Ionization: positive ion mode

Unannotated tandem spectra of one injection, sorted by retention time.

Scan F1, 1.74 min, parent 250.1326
84.046,16.32
89.039,11.54
91.054,16.08
102.057,3.88
104.049,19.62
105.052,4.70
106.066,10.22
118.065,5.94
121.076,100.00
122.079,12.87
130.048,7.01
135.057,4.62
159.085,4.70
162.034,7.92
186.102,6.27
187.086,29.69
188.093,4.95
201.979,4.45
202.108,4.78
205.094,3.96
230.102,3.22
232.107,55.18
233.090,47.17
233.110,15.99
233.132,6.18
234.095,4.04
234.107,3.22
248.101,3.79

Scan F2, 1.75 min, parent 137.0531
82.039,2.07
91.057,5.26
92.089,3.38
94.040,18.23
94.066,3.19
95.049,4.89
110.036,100.00
111.034,15.41
111.044,6.01
112.048,3.38
112.062,3.38
118.957,5.82
119.035,37.97
119.047,4.89
120.033,4.51
120.043,10.90
121.045,5.82
128.047,4.51
128.167,3.01

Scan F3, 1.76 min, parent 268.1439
77.040,2.96
84.044,22.86
91.056,3.67
92.050,2.94
93.057,6.08
94.065,74.85
95.068,3.83
104.051,10.95
106.065,10.72
109.075,4.87
121.076,100.00
122.060,36.60
122.080,10.32
123.067,29.98
129.066,2.51
130.050,21.41
137.045,7.32
139.087,5.11
175.087,5.72
186.102,3.67
187.087,12.59
205.098,2.82
221.094,3.25
232.108,52.44
232.129,3.99
233.092,16.97
233.110,11.79
250.119,14.48

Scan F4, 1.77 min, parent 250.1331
84.043,15.71
84.058,2.66
89.037,5.42
91.055,9.65
96.044,3.14
104.049,6.96
104.105,3.03
106.071,3.44
118.069,2.43
119.064,3.03
121.076,100.00
121.097,4.64
122.059,2.32
122.078,10.51
130.050,11.85
130.058,4.68
135.056,5.05
135.067,2.24
186.100,6.28
187.086,19.07
187.102,4.71
188.091,2.80
232.108,31.64
233.091,15.04
233.109,8.30
233.114,7.67
234.095,3.10
248.098,3.59

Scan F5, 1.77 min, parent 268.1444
84.044,21.94
91.056,4.99
93.057,5.60
94.065,77.98
95.050,2.60
95.069,5.76
104.049,11.04
106.066,9.31
109.076,3.95
121.076,100.00
122.060,29.66
122.078,9.43
123.068,28.37
124.071,2.73
130.049,22.71
131.058,2.44
139.085,5.19
147.079,2.28
175.087,4.51
186.102,3.80
187.086,10.25
189.101,2.71
205.100,2.27
232.108,47.73
233.093,14.51
233.113,9.57
250.120,13.24
251.123,3.73

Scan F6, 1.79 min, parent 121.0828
77.095,9.66
78.032,43.46
78.048,39.31
79.966,11.04
80.053,20.69
91.056,100.00
91.088,11.72
92.045,16.55
92.061,21.37
93.058,21.37
94.065,46.22
96.038,23.45
96.875,8.28
104.048,98.63
104.057,28.27
105.052,38.62
106.068,20.00
112.108,7.59
118.044,6.90
119.059,13.10
119.091,35.18

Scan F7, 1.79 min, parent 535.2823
84.044,3.00
94.064,11.88
121.076,23.97
122.060,3.77
122.076,2.21
123.067,4.56
130.050,4.61
186.103,2.43
187.085,3.84
205.098,2.04
232.107,21.35
233.094,3.27
233.110,2.40
250.119,88.04
250.163,2.85
251.121,10.26
268.129,100.00
269.134,11.52

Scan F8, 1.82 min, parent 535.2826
84.044,2.71
94.065,11.60
121.076,26.78
122.060,5.75
122.079,2.00
123.067,4.19
130.050,6.34
187.087,3.70
232.108,22.07
232.129,3.26
233.093,3.74
233.109,2.92
250.119,94.58
251.123,9.26
268.130,100.00
268.159,6.17
269.132,10.84

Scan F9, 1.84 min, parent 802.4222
121.076,6.96
138.077,2.08
232.106,9.86
233.118,2.08
250.118,68.75
250.154,3.07
250.206,2.69
251.126,8.00
252.128,2.90
268.127,100.00
268.157,8.98
268.169,4.55
269.133,13.43
269.149,4.33
270.133,5.37
535.251,31.62
535.359,2.03
536.256,12.60
536.283,2.36
537.255,7.84

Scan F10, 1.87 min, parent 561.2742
94.066,14.69
106.065,3.12
121.075,30.79
122.060,3.85
122.078,8.39
123.069,2.98
130.053,6.20
136.061,2.93
138.075,2.44
187.087,5.47
232.108,23.52
232.232,2.10
233.088,2.00
233.114,2.54
246.078,2.34
250.119,86.72
250.150,5.37
250.170,7.22
251.121,21.62
251.170,2.05
252.131,3.17
268.129,100.00
268.158,13.17
269.137,17.37
269.163,2.49

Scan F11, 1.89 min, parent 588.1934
106.074,49.56
121.052,38.94
121.078,39.82
177.997,41.60
187.098,26.54
196.004,39.82
196.992,31.86
213.009,30.98
219.027,27.44
224.056,27.44
227.072,26.54
232.105,42.48
237.034,30.08
250.121,40.70
257.036,35.40
258.033,62.84
268.129,100.00
275.057,36.28
276.039,38.94
299.079,26.54
307.170,30.98
318.111,26.54
381.970,26.54
422.114,33.62
553.154,76.12
569.198,26.54
572.196,28.32
572.233,26.54

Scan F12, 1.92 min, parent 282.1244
84.044,82.57
92.046,28.93
108.046,62.55
114.972,16.17
130.049,100.00
135.055,62.11
135.945,17.87
136.038,42.14
137.036,19.58
137.052,66.41
137.960,15.75
138.041,22.97
144.081,16.60
147.058,16.17
153.068,97.02
153.087,24.26
153.953,34.47
175.087,85.94
175.105,20.85
177.022,16.17
179.000,34.47
201.049,25.10
201.066,31.91
219.066,37.01
219.078,99.17
233.092,21.28
263.105,27.25
264.094,42.14

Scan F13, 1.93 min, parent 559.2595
85.028,5.93
94.064,15.87
121.075,30.03
122.070,5.93
123.105,5.55
145.051,5.74
163.081,7.07
187.089,13.57
221.082,6.31
232.109,12.24
233.287,5.55
250.118,65.58
250.164,6.12
251.122,6.88
256.080,5.35
268.128,100.00
269.131,20.08
275.099,5.93
279.144,5.35
283.040,5.55
283.179,7.07
350.161,5.74
365.880,6.12
399.404,5.93
447.470,5.93
463.027,5.55
466.092,5.93
469.443,5.55

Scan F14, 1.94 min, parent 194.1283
87.045,10.20
89.040,13.49
106.992,9.21
107.053,10.86
108.078,8.22
111.004,5.59
115.051,8.88
129.012,4.28
133.109,8.22
135.043,100.00
135.116,6.25
136.048,10.86
138.065,8.22
138.131,9.54
145.967,8.22
154.062,7.57
176.070,6.58
177.217,3.62

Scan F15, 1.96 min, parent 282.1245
84.043,98.00
92.049,27.69
99.044,13.84
102.052,13.17
108.044,71.19
108.068,21.42
109.074,21.66
118.027,15.17
120.043,37.06
130.050,100.00
130.067,16.74
135.055,53.81
136.037,70.07
136.954,21.88
137.048,86.62
147.093,32.59
149.023,19.42
153.065,91.31
153.087,14.51
153.956,39.28
154.071,11.83
175.087,81.01
202.096,13.39
219.079,69.43
219.102,17.41
247.075,11.83
264.093,25.00
265.084,23.22

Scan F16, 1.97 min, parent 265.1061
84.040,25.49
85.029,35.94
90.946,18.96
92.064,18.96
102.026,19.60
103.035,19.60
109.076,36.60
118.941,30.71
121.076,100.00
122.061,51.61
129.055,38.57
131.953,18.30
133.974,20.26
136.956,30.71
147.091,20.26
152.056,19.60
153.961,21.57
154.068,23.54
165.008,22.22
169.102,20.26
181.984,49.68
184.950,19.60
187.088,21.57
201.067,20.26
215.083,24.84
233.093,22.22
247.062,24.84
250.074,20.26

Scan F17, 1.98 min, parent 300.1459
81.035,13.42
85.026,96.09
85.048,14.72
97.025,45.90
121.048,59.33
122.064,12.99
127.040,34.20
128.045,12.55
129.050,13.42
130.056,25.54
132.066,12.99
133.086,14.28
145.050,96.97
146.052,13.85
147.066,39.40
160.088,12.99
163.064,38.09
165.077,75.78
170.124,13.42
171.992,13.85
172.951,12.55
190.115,12.99
217.923,14.72
242.114,12.99
247.078,100.00
247.103,24.67
268.904,13.85
284.091,12.12

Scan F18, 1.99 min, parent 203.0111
84.959,100.00
101.970,20.91
104.000,9.09
113.973,18.18
114.982,17.27
115.941,23.63
116.941,29.10
119.076,6.37
128.059,27.27
130.965,16.37
131.974,29.10
131.985,20.00
133.974,21.81
135.050,23.63
136.954,37.28
138.967,22.73
141.970,35.45
154.962,30.00
156.065,22.73
156.100,27.27
159.972,28.17
160.829,9.09
162.965,10.91
167.127,27.27
177.988,20.91
178.156,19.09
186.080,18.18
196.936,11.82

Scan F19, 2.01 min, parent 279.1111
90.949,9.06
102.949,9.84
116.971,10.24
118.943,21.26
121.025,7.87
135.947,40.94
136.036,8.86
136.949,27.95
149.023,100.00
150.027,15.55
151.961,7.48
153.956,40.16
153.969,8.27
158.973,31.30
163.975,9.45
175.089,9.45
176.983,54.54
177.004,9.06
177.987,19.89
179.000,33.86
194.995,15.94
203.013,13.98
219.055,11.22
219.080,18.70
236.029,9.45
236.039,9.64
236.070,9.64
239.011,10.04

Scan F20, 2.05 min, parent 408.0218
90.951,10.75
102.949,9.84
130.053,8.74
144.958,7.47
161.960,8.20
175.086,9.84
179.959,7.83
179.975,30.96
189.959,10.02
190.966,17.31
204.013,8.92
207.968,100.00
207.992,7.47
223.991,9.66
225.978,21.13
233.971,7.10
243.962,8.38
248.998,8.92
272.966,10.20
290.980,34.79
291.007,9.66
297.205,7.10
307.981,82.52
308.984,21.86
308.999,20.76
325.990,69.58
326.991,8.01
393.992,7.65

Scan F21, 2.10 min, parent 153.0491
81.008,3.77
110.035,100.00
111.036,11.24
128.043,3.92
134.063,4.42
136.014,23.35
150.958,2.03
151.068,3.84

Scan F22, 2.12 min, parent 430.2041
120.042,11.71
121.055,10.78
131.065,6.69
136.062,53.73
137.072,65.03
137.087,10.78
162.037,5.76
203.077,16.36
204.087,6.51
219.016,6.32
229.958,6.32
248.103,19.51
249.080,8.74
250.104,6.13
265.967,7.44
266.112,100.00
267.118,26.39
267.134,15.79
280.937,5.76
297.044,6.51
341.992,7.80
348.073,8.55
348.116,7.44
386.140,5.76
389.411,7.62
412.136,12.27
412.173,10.03
428.044,8.18

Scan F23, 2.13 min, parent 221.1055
78.999,9.06
79.055,10.74
96.948,11.74
106.062,9.06
106.078,18.12
113.968,9.06
115.053,9.73
118.943,24.50
119.052,17.11
134.979,10.40
135.045,12.08
135.943,12.41
136.952,23.16
141.048,10.06
151.024,19.80
153.958,24.50
154.962,9.06
158.061,16.77
159.040,9.06
159.972,10.40
161.105,9.06
162.056,32.89
162.971,13.09
176.071,100.00
178.119,9.39
185.000,11.74
186.057,10.40
204.068,46.66

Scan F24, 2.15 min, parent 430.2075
84.044,20.04
92.050,12.73
111.042,6.72
121.051,9.44
136.061,19.03
137.070,77.40
137.081,16.59
147.056,7.29
147.092,12.73
175.086,7.15
187.086,7.29
202.097,8.30
203.078,15.31
204.085,11.73
225.159,6.58
238.112,6.72
248.096,14.45
248.108,10.87
249.086,18.31
249.098,12.16
250.085,7.58
250.120,20.31
266.092,7.01
266.114,100.00
266.150,8.87
266.185,9.59
267.113,23.90
412.158,7.29

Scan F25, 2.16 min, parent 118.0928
73.012,36.36
91.090,33.34
111.982,96.99
112.035,30.30
114.042,100.00
115.948,100.00

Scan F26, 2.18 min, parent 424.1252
84.045,4.86
114.001,21.34
116.019,5.66
130.050,4.11
138.001,6.61
140.015,6.71
156.012,19.63
186.019,9.01
192.032,49.98
214.017,22.94
232.035,7.26
241.029,12.77
259.039,47.17
260.023,18.53
260.036,17.53
261.030,6.01
277.048,35.69
278.035,8.91
278.048,6.06
295.061,100.00
296.063,14.98
297.051,8.22
343.061,4.21
349.072,35.69
349.096,4.46
350.070,6.86
361.068,5.76
424.124,7.91

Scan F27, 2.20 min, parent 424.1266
84.043,8.88
114.001,14.45
116.017,4.93
128.016,4.40
129.000,5.29
130.049,4.91
140.017,6.83
156.011,24.63
162.022,8.76
174.021,9.15
175.005,4.38
186.021,10.63
192.033,59.72
214.016,23.50
232.028,7.63
241.027,6.46
259.039,63.77
260.023,32.30
260.042,8.72
277.049,31.93
278.030,8.26
278.044,7.15
295.059,100.00
296.063,10.88
297.056,5.22
349.069,39.50
350.071,5.65
407.069,4.71

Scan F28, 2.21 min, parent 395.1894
84.945,5.83
97.026,5.83
130.048,13.95
132.101,6.71
154.088,8.83
174.046,6.36
174.906,6.54
198.079,13.60
199.099,7.24
204.085,7.95
208.060,20.50
216.103,6.01
228.087,19.08
233.114,6.89
256.070,13.07
256.088,9.01
274.085,7.42
299.023,7.07
311.104,8.83
311.127,49.83
311.159,9.54
312.127,14.66
324.125,7.60
341.135,25.98
349.160,10.78
359.147,100.00
377.156,43.82
395.185,8.13

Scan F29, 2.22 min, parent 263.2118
84.081,3.16
85.961,2.82
86.096,100.00
100.969,3.05
108.971,2.82
115.055,2.82
123.946,3.84
130.087,4.07
132.101,63.72
132.972,3.84
133.106,6.78
133.141,3.84
134.963,3.39
142.050,3.05
148.991,6.21
153.954,2.94
153.965,3.62
154.979,3.39
160.996,3.16
163.077,4.07
176.980,4.52
176.992,3.39
177.980,4.07
179.009,3.16
179.946,2.94
191.130,2.94
199.998,3.28
222.019,3.62

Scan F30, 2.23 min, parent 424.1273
84.044,7.12
114.001,11.32
116.016,6.40
128.017,3.85
140.016,4.92
156.010,13.96
162.022,4.55
174.021,6.26
186.023,7.56
192.033,53.22
192.048,6.98
214.017,17.58
232.029,5.13
241.028,5.85
259.039,60.30
260.025,26.07
261.026,4.48
277.050,34.03
278.033,8.90
278.053,3.85
295.060,100.00
295.104,4.75
296.064,11.10
297.054,3.83
349.072,38.11
350.072,4.91
361.068,5.98
407.076,4.66
